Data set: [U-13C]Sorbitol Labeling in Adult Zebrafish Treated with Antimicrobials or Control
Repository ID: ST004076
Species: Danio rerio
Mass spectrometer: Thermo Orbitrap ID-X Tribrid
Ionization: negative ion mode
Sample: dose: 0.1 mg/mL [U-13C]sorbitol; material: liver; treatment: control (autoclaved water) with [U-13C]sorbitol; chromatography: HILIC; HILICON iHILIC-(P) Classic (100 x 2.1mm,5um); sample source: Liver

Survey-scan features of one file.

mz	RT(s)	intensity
130.060	714	2.8e3
78.959	714	4.7e4
141.019	714	3.0e4
174.959	714	4.5e3
182.991	714	2.7e3
146.966	715	8.8e4
141.020	715	2.7e4
448.004	715	6.4e3
109.040	715	3.5e3
174.961	715	3.3e3
114.936	716	3.1e4
73.030	717	3.1e4
111.020	717	5.0e3
202.079	717	6.8e3
125.900	718	3.0e4
141.013	718	4.5e3
156.998	719	2.9e3
123.989	719	2.6e3
121.039	720	3.1e3
163.025	721	3.4e4
96.971	721	2.9e3
103.956	721	3.4e3
286.974	721	2.7e3
129.056	722	6.5e3
128.036	723	3.1e3
141.013	723	4.8e3
341.026	724	4.3e3
116.929	724	2.9e3
181.010	724	2.9e3
259.029	724	2.7e3
260.028	725	3.5e3
173.423	725	3.0e3
87.009	727	2.9e3
116.935	728	5.6e3
217.991	729	3.1e3
125.900	729	3.8e4
71.014	730	1.0e4
156.947	732	5.6e3
121.032	732	3.1e3
290.038	732	3.0e3
270.103	735	3.8e3
179.046	735	3.0e3
384.033	736	4.5e3
362.051	737	8.5e4
78.959	737	2.7e4
141.020	737	2.0e4
115.040	737	3.3e3
125.900	738	4.1e4
116.935	738	4.8e3
121.032	738	4.1e3
116.929	738	3.0e3
173.424	738	3.0e3
96.970	738	8.5e4
121.029	738	7.3e3
165.019	739	8.2e3
159.066	740	3.1e3
125.900	741	4.2e4
76.970	741	4.6e3
246.982	741	4.2e3
151.043	741	3.0e3
156.998	741	2.7e3
141.020	742	2.1e4
157.123	742	1.5e4
141.013	743	7.2e3
113.000	743	2.7e3
121.031	744	5.0e3
132.868	744	3.4e3
120.038	744	1.9e4
118.993	744	1.2e4
115.006	745	2.7e3
119.947	745	2.7e3
127.001	746	3.2e3
101.061	746	2.7e3
174.993	746	2.6e3
125.900	747	3.8e4
286.973	747	4.5e3
270.942	747	4.1e3
88.004	747	3.2e3
116.035	747	2.9e3
98.025	747	2.8e3
174.961	747	2.6e3
143.991	748	1.0e4
204.970	749	6.0e3
76.970	749	3.1e3
101.981	749	2.8e3
149.944	751	6.5e3
96.970	752	7.9e4
125.900	752	4.2e4
246.981	752	5.7e3
116.972	752	3.5e3
288.083	752	2.6e3
207.014	752	2.9e3
118.993	753	1.2e4
135.030	753	6.7e3
99.006	753	5.2e4
117.019	754	1.2e4
121.031	754	5.7e3
95.025	755	2.7e3
119.032	755	3.2e3
96.970	757	8.6e4
